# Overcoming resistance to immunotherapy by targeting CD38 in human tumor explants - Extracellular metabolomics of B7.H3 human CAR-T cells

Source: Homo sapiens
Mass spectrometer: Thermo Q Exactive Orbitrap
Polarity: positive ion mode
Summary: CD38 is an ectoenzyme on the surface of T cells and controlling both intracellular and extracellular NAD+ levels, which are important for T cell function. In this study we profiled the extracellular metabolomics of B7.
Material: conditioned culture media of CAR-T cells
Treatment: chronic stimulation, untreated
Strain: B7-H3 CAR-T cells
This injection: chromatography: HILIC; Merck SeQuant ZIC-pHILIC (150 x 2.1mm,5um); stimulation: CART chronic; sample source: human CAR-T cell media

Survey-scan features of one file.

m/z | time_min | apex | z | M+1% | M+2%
243.074 | 9.79 | 5.6e5 | - | - | -
224.067 | 9.81 | 8.5e5 | - | - | -
148.108 | 9.81 | 8.2e5 | - | - | -
70.065 | 9.81 | 4.7e5 | - | - | -
148.053 | 9.83 | 3.2e6 | - | - | -
164.092 | 9.83 | 1.4e6 | - | - | -
80.050 | 9.83 | 3.1e5 | - | - | -
192.024 | 9.85 | 2.5e6 | - | - | -
317.083 | 9.85 | 7.8e5 | - | - | -
89.055 | 9.85 | 4.8e5 | - | - | -
300.130 | 9.85 | 4.1e5 | - | - | -
82.065 | 9.85 | 3.0e5 | - | - | -
130.045 | 9.87 | 1.3e6 | - | - | -
170.043 | 9.87 | 1.3e6 | - | - | -
131.047 | 9.87 | 9.1e5 | - | - | -
130.057 | 9.87 | 7.4e5 | - | - | -
215.114 | 9.87 | 5.4e5 | - | - | -
107.066 | 9.87 | 5.1e5 | - | - | -
125.000 | 9.87 | 3.9e5 | - | - | -
130.011 | 9.87 | 3.8e5 | - | - | -
302.135 | 9.87 | 3.5e5 | - | - | -
262.051 | 9.89 | 3.1e6 | - | - | -
214.059 | 9.89 | 1.9e6 | - | - | -
130.055 | 9.89 | 1.3e6 | - | - | -
130.054 | 9.89 | 1.3e6 | - | - | -
70.065 | 9.89 | 9.5e5 | - | - | -
361.059 | 9.89 | 7.4e5 | - | - | -
153.071 | 9.89 | 5.9e5 | - | - | -
912.531 | 9.89 | 5.1e5 | - | - | -
130.090 | 9.89 | 4.5e5 | - | - | -
185.071 | 9.89 | 3.4e5 | - | - | -
321.019 | 9.89 | 3.0e5 | - | - | -
409.193 | 9.91 | 2.3e6 | 1 | 22 | -
131.034 | 9.91 | 1.4e6 | - | - | -
130.046 | 9.91 | 1.2e6 | - | - | -
206.055 | 9.91 | 8.7e5 | - | - | -
85.029 | 9.91 | 7.7e5 | - | - | -
339.065 | 9.91 | 6.0e5 | - | - | -
133.097 | 9.91 | 5.9e5 | - | - | -
141.066 | 9.91 | 5.7e5 | - | - | -
211.057 | 9.91 | 3.6e5 | - | - | -
172.061 | 9.91 | 3.6e5 | - | - | -
495.075 | 9.91 | 3.4e5 | - | - | -
152.034 | 9.91 | 3.0e5 | - | - | -
207.998 | 9.91 | 3.0e5 | - | - | -
115.087 | 9.93 | 1.8e6 | - | - | -
114.055 | 9.93 | 1.2e6 | - | - | -
299.037 | 9.93 | 1.2e6 | - | - | -
177.101 | 9.93 | 1.1e6 | - | - | -
148.070 | 9.93 | 9.0e5 | - | - | -
212.005 | 9.93 | 8.5e5 | - | - | -
200.103 | 9.93 | 8.4e5 | - | - | -
321.140 | 9.93 | 6.7e5 | - | - | -
226.038 | 9.93 | 6.3e5 | - | - | -
291.008 | 9.93 | 3.9e5 | - | - | -
114.075 | 9.93 | 3.8e5 | - | - | -
117.074 | 9.93 | 3.8e5 | - | - | -
130.059 | 9.93 | 3.5e5 | - | - | -
214.006 | 9.93 | 3.2e5 | - | - | -
904.198 | 9.93 | 3.0e5 | - | - | -
359.148 | 9.93 | 3.0e5 | - | - | -
269.026 | 9.95 | 1.5e6 | - | - | -
148.011 | 9.95 | 9.4e5 | - | - | -
130.046 | 9.95 | 8.6e5 | - | - | -
160.074 | 9.95 | 6.5e5 | - | - | -
159.071 | 9.95 | 4.9e5 | - | - | -
159.083 | 9.95 | 4.6e5 | - | - | -
130.098 | 9.95 | 4.3e5 | - | - | -
951.154 | 9.95 | 4.2e5 | - | - | -
241.130 | 9.97 | 2.3e6 | 1 | 11 | -
319.161 | 9.97 | 2.2e6 | - | - | -
249.108 | 9.97 | 6.2e5 | - | - | -
159.084 | 9.97 | 5.8e5 | - | - | -
158.093 | 9.97 | 4.7e5 | - | - | -
332.193 | 9.99 | 8.0e5 | - | - | -
194.118 | 9.99 | 5.8e5 | - | - | -
249.145 | 9.99 | 4.3e5 | - | - | -
303.067 | 9.99 | 2.9e5 | - | - | -
259.140 | 10.00 | 2.1e6 | 1 | 10 | -
130.159 | 10.00 | 1.5e6 | - | - | -
178.009 | 10.02 | 1.5e6 | - | - | -
285.119 | 10.02 | 1.5e6 | 1 | 17 | -
271.140 | 10.02 | 9.4e5 | - | - | -
273.003 | 10.02 | 8.8e5 | - | - | -
218.114 | 10.02 | 6.1e5 | - | - | -
134.056 | 10.02 | 5.4e5 | - | - | -
98.060 | 10.02 | 3.9e5 | - | - | -
289.052 | 10.02 | 3.9e5 | - | - | -
246.156 | 10.02 | 3.5e5 | - | - | -
320.165 | 10.02 | 3.0e5 | - | - | -
157.061 | 10.04 | 8.5e5 | - | - | -
356.155 | 10.04 | 6.8e5 | - | - | -
327.076 | 10.04 | 4.0e5 | - | - | -
328.063 | 10.04 | 3.7e5 | - | - | -
139.055 | 10.06 | 3.1e6 | - | - | -
238.092 | 10.06 | 2.3e6 | 1 | 9 | -
74.024 | 10.06 | 2.2e6 | - | - | -
177.062 | 10.06 | 2.1e6 | - | - | -
202.071 | 10.06 | 1.4e6 | - | - | -
215.018 | 10.06 | 1.4e6 | - | - | -
92.047 | 10.06 | 3.7e5 | - | - | -
280.102 | 10.06 | 3.6e5 | - | - | -
212.022 | 10.06 | 3.5e5 | - | - | -
191.139 | 10.06 | 3.2e5 | - | - | -
311.033 | 10.06 | 3.0e5 | - | - | -
260.074 | 10.08 | 8.5e5 | - | - | -
218.150 | 10.10 | 4.6e5 | - | - | -
144.982 | 10.12 | 9.4e5 | - | - | -
219.098 | 10.12 | 6.6e5 | - | - | -
201.087 | 10.12 | 6.1e5 | - | - | -
118.065 | 10.12 | 5.4e5 | - | - | -
342.140 | 10.14 | 1.7e6 | - | - | -
364.122 | 10.14 | 9.9e5 | - | - | -
128.107 | 10.14 | 3.8e5 | - | - | -
166.063 | 10.16 | 1.2e6 | - | - | -
149.023 | 10.16 | 7.7e5 | - | - | -
166.060 | 10.16 | 5.5e5 | - | - | -
912.667 | 10.16 | 3.3e5 | - | - | -
242.284 | 10.18 | 6.7e5 | - | - | -
299.135 | 10.18 | 3.1e5 | - | - | -
307.685 | 10.18 | 3.1e5 | 2 | 59 | -
314.009 | 10.18 | 2.9e5 | - | - | -
292.103 | 10.20 | 2.9e6 | 1 | 15 | -
88.076 | 10.20 | 9.8e5 | - | - | -
271.104 | 10.20 | 7.9e5 | - | - | -
273.119 | 10.20 | 7.9e5 | - | - | -
148.072 | 10.20 | 7.8e5 | - | - | -
287.110 | 10.20 | 7.6e5 | - | - | -
292.027 | 10.20 | 6.9e5 | - | - | -
232.129 | 10.20 | 3.9e5 | - | - | -
172.072 | 10.22 | 2.5e6 | - | - | -
335.156 | 10.22 | 1.2e6 | 1 | 16 | -
210.035 | 10.22 | 1.2e6 | - | - | -
250.092 | 10.22 | 6.8e5 | - | - | -
164.067 | 10.22 | 6.6e5 | - | - | -
192.033 | 10.22 | 4.7e5 | - | - | -
146.980 | 10.22 | 4.5e5 | - | - | -
187.144 | 10.22 | 3.8e5 | - | - | -
301.053 | 10.22 | 2.8e5 | - | - | -
123.040 | 10.24 | 1.2e6 | - | - | -
234.109 | 10.24 | 5.6e5 | - | - | -
273.131 | 10.24 | 5.3e5 | - | - | -
348.022 | 10.24 | 4.2e5 | - | - | -
170.118 | 10.24 | 3.3e5 | - | - | -
241.155 | 10.24 | 3.0e5 | - | - | -
168.066 | 10.24 | 3.0e5 | - | - | -
188.053 | 10.25 | 2.3e6 | 1 | 6 | -
383.085 | 10.25 | 9.2e5 | - | - | -
361.102 | 10.25 | 9.2e5 | - | - | -
314.075 | 10.25 | 7.1e5 | - | - | -
269.048 | 10.25 | 6.6e5 | - | - | -
166.097 | 10.25 | 5.3e5 | - | - | -
370.004 | 10.25 | 3.8e5 | - | - | -
263.135 | 10.27 | 2.3e6 | 1 | 10 | -
166.064 | 10.27 | 2.2e6 | - | - | -
298.101 | 10.27 | 2.1e6 | 1 | 15 | -
192.068 | 10.27 | 7.0e5 | - | - | -
190.082 | 10.27 | 6.9e5 | - | - | -
339.121 | 10.27 | 6.9e5 | - | - | -
166.056 | 10.27 | 3.2e5 | - | - | -
275.135 | 10.29 | 1.3e6 | - | - | -
175.083 | 10.29 | 1.2e6 | - | - | -
255.047 | 10.29 | 1.2e6 | - | - | -
324.059 | 10.29 | 8.3e5 | - | - | -
112.051 | 10.29 | 6.0e5 | - | - | -
277.029 | 10.29 | 5.3e5 | - | - | -
279.154 | 10.29 | 3.5e5 | - | - | -
377.159 | 10.29 | 3.1e5 | - | - | -
270.045 | 10.31 | 2.8e6 | - | - | -
304.187 | 10.31 | 3.8e5 | - | - | -
244.048 | 10.33 | 7.0e5 | - | - | -
166.064 | 10.35 | 2.3e6 | - | - | -
360.150 | 10.35 | 1.6e6 | 1 | 12 | -
167.068 | 10.35 | 1.3e6 | - | - | -
320.035 | 10.35 | 5.5e5 | - | - | -
166.083 | 10.35 | 5.3e5 | - | - | -
247.129 | 10.35 | 4.9e5 | - | - | -
259.092 | 10.35 | 3.8e5 | - | - | -
72.044 | 10.35 | 3.6e5 | - | - | -
343.161 | 10.35 | 3.2e5 | - | - | -
166.065 | 10.37 | 2.3e6 | - | - | -
172.133 | 10.37 | 2.3e6 | - | - | -
262.038 | 10.37 | 2.0e6 | 1 | 12 | -
305.146 | 10.37 | 7.5e5 | - | - | -
166.128 | 10.37 | 7.1e5 | - | - | -
166.015 | 10.37 | 6.9e5 | - | - | -
294.130 | 10.37 | 5.8e5 | - | - | -
245.113 | 10.37 | 5.3e5 | - | - | -
316.125 | 10.37 | 4.5e5 | - | - | -
236.998 | 10.37 | 4.0e5 | - | - | -
366.084 | 10.37 | 2.9e5 | - | - | -
166.081 | 10.39 | 8.2e5 | - | - | -
166.053 | 10.39 | 2.9e5 | - | - | -
298.053 | 10.43 | 2.9e6 | 1 | 11 | 10
84.044 | 10.43 | 1.7e6 | - | - | -
255.009 | 10.43 | 9.4e5 | - | - | -
174.998 | 10.43 | 5.6e5 | - | - | -
188.067 | 10.43 | 4.8e5 | - | - | -
329.047 | 10.43 | 4.6e5 | - | - | -
384.094 | 10.43 | 3.1e5 | - | - | -
342.139 | 10.45 | 2.8e6 | 1 | 14 | -
191.066 | 10.45 | 1.3e6 | - | - | -
170.056 | 10.45 | 7.0e5 | - | - | -
332.045 | 10.45 | 5.1e5 | - | - | -
289.150 | 10.45 | 4.6e5 | - | - | -
324.129 | 10.45 | 3.4e5 | - | - | -
260.053 | 10.45 | 3.4e5 | - | - | -
192.050 | 10.47 | 2.3e6 | - | - | -
254.087 | 10.47 | 8.9e5 | - | - | -
138.055 | 10.47 | 4.1e5 | - | - | -
182.081 | 10.47 | 4.0e5 | - | - | -
235.056 | 10.47 | 3.2e5 | - | - | -
76.076 | 10.47 | 2.9e5 | - | - | -
122.081 | 10.47 | 2.8e5 | - | - | -
239.139 | 10.48 | 1.6e6 | 1 | 18 | -
428.084 | 10.48 | 1.6e6 | - | - | -
446.095 | 10.48 | 1.2e6 | - | - | -
236.077 | 10.48 | 7.3e5 | - | - | -
268.103 | 10.48 | 6.2e5 | - | - | -
215.114 | 10.48 | 5.3e5 | - | - | -
318.130 | 10.48 | 4.3e5 | - | - | -
442.100 | 10.48 | 4.3e5 | - | - | -
150.058 | 10.48 | 4.3e5 | - | - | -
410.074 | 10.48 | 3.1e5 | - | - | -
474.126 | 10.48 | 2.8e5 | - | - | -
116.071 | 10.50 | 2.9e6 | - | - | -
190.108 | 10.50 | 1.2e6 | - | - | -
317.145 | 10.50 | 1.2e6 | - | - | -
233.027 | 10.50 | 1.2e6 | - | - | -
228.196 | 10.50 | 8.2e5 | - | - | -
166.098 | 10.50 | 4.2e5 | - | - | -
109.101 | 10.50 | 4.2e5 | - | - | -
231.098 | 10.52 | 2.3e6 | 1 | 9 | -
275.087 | 10.52 | 1.2e6 | 1 | 13 | -
74.097 | 10.52 | 6.3e5 | - | - | -
228.061 | 10.52 | 5.3e5 | - | - | -
307.161 | 10.52 | 3.9e5 | - | - | -
301.150 | 10.52 | 3.2e5 | - | - | -
155.082 | 10.52 | 3.0e5 | - | - | -
333.140 | 10.52 | 2.9e5 | - | - | -
278.987 | 10.54 | 2.5e6 | 1 | 8 | 14
206.066 | 10.54 | 6.2e5 | - | - | -
304.027 | 10.54 | 3.3e5 | - | - | -
241.007 | 10.54 | 3.3e5 | - | - | -
120.011 | 10.56 | 1.8e6 | - | - | -
525.020 | 10.56 | 4.4e5 | - | - | -
271.027 | 10.56 | 3.5e5 | - | - | -
261.156 | 10.56 | 3.5e5 | - | - | -
151.984 | 10.58 | 2.3e6 | - | - | -
318.202 | 10.58 | 1.1e6 | - | - | -
74.024 | 10.58 | 1.1e6 | - | - | -
284.995 | 10.58 | 1.0e6 | - | - | -
195.026 | 10.58 | 9.1e5 | - | - | -
371.058 | 10.58 | 8.5e5 | - | - | -
481.055 | 10.58 | 8.4e5 | - | - | -
245.022 | 10.58 | 7.3e5 | - | - | -
153.999 | 10.58 | 6.0e5 | - | - | -
295.114 | 10.58 | 5.7e5 | - | - | -
224.004 | 10.58 | 3.8e5 | - | - | -
74.006 | 10.58 | 3.5e5 | - | - | -
327.068 | 10.58 | 3.1e5 | - | - | -
335.037 | 10.58 | 2.9e5 | - | - | -
193.010 | 10.58 | 2.9e5 | - | - | -
790.525 | 10.58 | 2.9e5 | - | - | -
309.129 | 10.60 | 2.0e6 | - | - | -
122.027 | 10.60 | 1.9e6 | - | - | -
285.021 | 10.60 | 9.0e5 | - | - | -
177.999 | 10.60 | 6.8e5 | - | - | -
293.098 | 10.60 | 6.6e5 | - | - | -
248.042 | 10.60 | 4.2e5 | - | - | -
187.071 | 10.60 | 3.8e5 | - | - | -
152.991 | 10.60 | 3.5e5 | - | - | -
196.010 | 10.62 | 4.4e5 | - | - | -
257.124 | 10.62 | 3.4e5 | - | - | -
164.056 | 10.64 | 4.0e5 | - | - | -
262.103 | 10.66 | 1.6e6 | - | - | -
174.040 | 10.66 | 5.4e5 | - | - | -
244.045 | 10.66 | 4.0e5 | - | - | -
678.866 | 10.66 | 3.2e5 | - | - | -
238.038 | 10.66 | 2.9e5 | - | - | -
656.885 | 10.68 | 9.8e5 | - | - | -
232.082 | 10.70 | 5.6e5 | - | - | -
203.007 | 10.70 | 4.1e5 | - | - | -
112.039 | 10.72 | 1.1e6 | - | - | -
140.011 | 10.72 | 5.8e5 | - | - | -
336.894 | 10.73 | 2.5e6 | 1 | 7 | -
314.108 | 10.73 | 2.4e6 | 1 | 12 | -
98.984 | 10.73 | 1.5e6 | - | - | -
256.928 | 10.73 | 1.1e6 | - | - | -
414.885 | 10.73 | 8.7e5 | 1 | 14 | 13
276.155 | 10.73 | 6.2e5 | - | - | -
218.066 | 10.73 | 4.0e5 | - | - | -
396.861 | 10.73 | 2.9e5 | - | - | -
400.901 | 10.75 | 1.4e6 | - | - | -
433.887 | 10.75 | 1.2e6 | - | - | -
399.904 | 10.75 | 3.5e5 | - | - | -
214.071 | 10.75 | 3.1e5 | - | - | -
145.019 | 10.75 | 3.0e5 | - | - | -
357.934 | 10.77 | 5.3e5 | - | - | -
148.043 | 10.77 | 3.8e5 | - | - | -
556.794 | 10.77 | 3.7e5 | - | - | -
438.843 | 10.79 | 2.3e6 | 1 | 5 | -
128.034 | 10.79 | 9.0e5 | - | - | -
540.835 | 10.79 | 4.5e5 | - | - | -
620.800 | 10.79 | 4.0e5 | - | - | -
476.828 | 10.79 | 3.2e5 | - | - | -
573.821 | 10.79 | 2.8e5 | - | - | -
333.082 | 10.81 | 3.4e5 | - | - | -
248.088 | 10.81 | 3.0e5 | - | - | -
176.962 | 10.83 | 6.5e5 | - | - | -
654.770 | 10.83 | 3.0e5 | - | - | -
313.052 | 10.85 | 1.8e6 | 1 | 10 | 8
335.074 | 10.85 | 6.3e5 | - | - | -
460.825 | 10.85 | 4.4e5 | - | - | -
150.055 | 10.85 | 3.3e5 | - | - | -
223.075 | 10.89 | 1.0e6 | - | - | -
358.876 | 10.89 | 4.2e5 | - | - | -
142.948 | 10.91 | 6.0e5 | - | - | -
198.097 | 10.91 | 5.7e5 | - | - | -
495.220 | 10.91 | 4.7e5 | - | - | -
213.099 | 10.93 | 2.4e6 | 1 | 11 | 5
214.091 | 10.93 | 1.4e6 | 1 | 9 | -
203.053 | 10.93 | 7.8e5 | - | - | -
185.092 | 10.93 | 5.3e5 | - | - | -
248.113 | 10.93 | 4.2e5 | - | - | -
233.113 | 10.93 | 3.6e5 | - | - | -
194.085 | 10.95 | 6.2e5 | - | - | -
293.098 | 10.95 | 5.4e5 | - | - | -
202.180 | 10.95 | 4.7e5 | - | - | -
300.082 | 10.97 | 8.4e5 | - | - | -
295.150 | 10.97 | 3.6e5 | - | - | -
293.145 | 10.97 | 3.6e5 | - | - | -
245.077 | 10.99 | 6.7e5 | - | - | -
310.113 | 10.99 | 4.5e5 | - | - | -
247.093 | 10.99 | 3.6e5 | - | - | -
380.858 | 10.99 | 3.0e5 | - | - | -
176.103 | 10.99 | 2.8e5 | - | - | -
471.219 | 11.01 | 2.5e6 | 1 | 18 | -
525.222 | 11.01 | 1.1e6 | 1 | 23 | -
219.005 | 11.01 | 5.1e5 | - | - | -
265.112 | 11.01 | 5.0e5 | - | - | -
170.093 | 11.01 | 3.4e5 | - | - | -
855.624 | 11.01 | 3.2e5 | - | - | -
521.112 | 11.02 | 9.4e5 | 1 | 24 | -
217.130 | 11.02 | 6.1e5 | - | - | -
263.135 | 11.02 | 3.4e5 | - | - | -
363.168 | 11.06 | 2.1e6 | 1 | 16 | -
341.164 | 11.06 | 2.1e6 | 2 | 29 | -
337.205 | 11.06 | 1.4e6 | - | - | -
337.132 | 11.06 | 9.5e5 | - | - | -
301.150 | 11.06 | 6.7e5 | - | - | -
338.183 | 11.06 | 6.4e5 | - | - | -
203.114 | 11.06 | 6.2e5 | - | - | -
340.666 | 11.06 | 6.1e5 | - | - | -
337.217 | 11.06 | 5.8e5 | - | - | -
362.172 | 11.06 | 4.7e5 | - | - | -
673.335 | 11.06 | 3.7e5 | - | - | -
393.151 | 11.06 | 3.5e5 | - | - | -
656.347 | 11.06 | 3.1e5 | - | - | -
855.749 | 11.06 | 3.0e5 | - | - | -
465.117 | 11.06 | 2.8e5 | - | - | -
175.119 | 11.08 | 2.6e6 | 1 | 6 | -
440.149 | 11.08 | 2.2e6 | - | - | -
519.124 | 11.08 | 1.6e6 | - | - | -
247.104 | 11.08 | 1.3e6 | - | - | -
317.145 | 11.08 | 8.1e5 | - | - | -
152.047 | 11.08 | 7.1e5 | - | - | -
260.113 | 11.08 | 5.7e5 | - | - | -
245.125 | 11.08 | 4.8e5 | - | - | -
257.124 | 11.08 | 4.4e5 | - | - | -
143.129 | 11.08 | 3.0e5 | - | - | -
345.157 | 11.08 | 2.9e5 | - | - | -
359.154 | 11.10 | 2.3e6 | 1 | 18 | -
548.261 | 11.10 | 1.8e6 | 1 | 27 | -
457.131 | 11.10 | 1.8e6 | 1 | 13 | -
415.149 | 11.10 | 7.9e5 | - | - | -
257.161 | 11.10 | 7.3e5 | - | - | -
84.292 | 11.10 | 6.5e5 | - | - | -
353.167 | 11.10 | 6.3e5 | - | - | -
198.113 | 11.10 | 5.8e5 | - | - | -
275.171 | 11.10 | 5.6e5 | - | - | -
168.138 | 11.10 | 5.2e5 | - | - | -
291.166 | 11.10 | 5.0e5 | - | - | -
293.182 | 11.10 | 4.3e5 | - | - | -
518.127 | 11.10 | 4.3e5 | - | - | -
333.140 | 11.10 | 4.0e5 | - | - | -
202.124 | 11.10 | 3.3e5 | - | - | -
70.064 | 11.10 | 3.0e5 | - | - | -
110.060 | 11.12 | 8.9e5 | - | - | -
855.935 | 11.12 | 5.5e5 | - | - | -
70.065 | 11.12 | 4.8e5 | - | - | -
242.102 | 11.12 | 3.4e5 | - | - | -
553.180 | 11.14 | 6.4e5 | - | - | -
84.044 | 11.14 | 5.1e5 | - | - | -
351.150 | 11.14 | 4.6e5 | - | - | -
912.664 | 11.14 | 4.4e5 | - | - | -
337.126 | 11.14 | 3.9e5 | - | - | -
111.044 | 11.16 | 6.5e5 | - | - | -
118.065 | 11.16 | 3.8e5 | - | - | -
158.093 | 11.16 | 3.1e5 | - | - | -
